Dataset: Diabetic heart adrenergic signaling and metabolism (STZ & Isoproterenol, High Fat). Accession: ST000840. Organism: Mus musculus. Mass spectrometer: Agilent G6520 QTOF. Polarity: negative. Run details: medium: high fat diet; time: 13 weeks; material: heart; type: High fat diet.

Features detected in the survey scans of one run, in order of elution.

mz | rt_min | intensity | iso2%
329.239 | 32.37 | 1.1e3 | -
938.971 | 32.37 | 9.4e2 | -
768.510 | 32.38 | 3.3e3 | -
702.487 | 32.38 | 8.5e2 | -
673.462 | 32.42 | 2.6e3 | -
839.537 | 32.42 | 1.2e3 | -
592.345 | 32.42 | 1.1e3 | -
198.947 | 32.42 | 9.5e2 | -
781.478 | 32.43 | 9.2e2 | -
819.569 | 32.47 | 3.8e3 | -
711.920 | 32.48 | 8.5e2 | -
758.546 | 32.51 | 2.9e3 | -
232.993 | 32.51 | 9.4e2 | -
620.579 | 32.53 | 9.7e2 | -
712.434 | 32.53 | 8.5e2 | -
674.466 | 32.55 | 1.5e3 | -
763.488 | 32.56 | 1.2e3 | -
745.468 | 32.60 | 1.5e3 | -
289.048 | 32.60 | 1.0e3 | -
781.485 | 32.60 | 9.1e2 | -
796.527 | 32.65 | 3.7e3 | -
700.484 | 32.65 | 2.0e3 | -
807.450 | 32.65 | 9.3e2 | -
253.208 | 32.66 | 1.1e3 | -
724.473 | 32.66 | 1.0e3 | -
745.531 | 32.66 | 8.8e2 | -
830.468 | 32.70 | 1.1e3 | -
247.041 | 32.70 | 9.9e2 | -
806.461 | 32.70 | 8.5e2 | -
629.528 | 32.78 | 1.3e3 | -
775.518 | 32.78 | 1.3e3 | -
778.521 | 32.86 | 1.1e3 | -
830.478 | 32.88 | 9.5e2 | -
781.477 | 32.93 | 9.3e2 | -
116.957 | 32.95 | 1.3e3 | -
701.477 | 32.95 | 9.5e2 | -
465.127 | 33.00 | 1.0e3 | -
805.459 | 33.06 | 1.3e3 | -
329.242 | 33.08 | 1.6e3 | -
253.207 | 33.10 | 9.5e2 | -
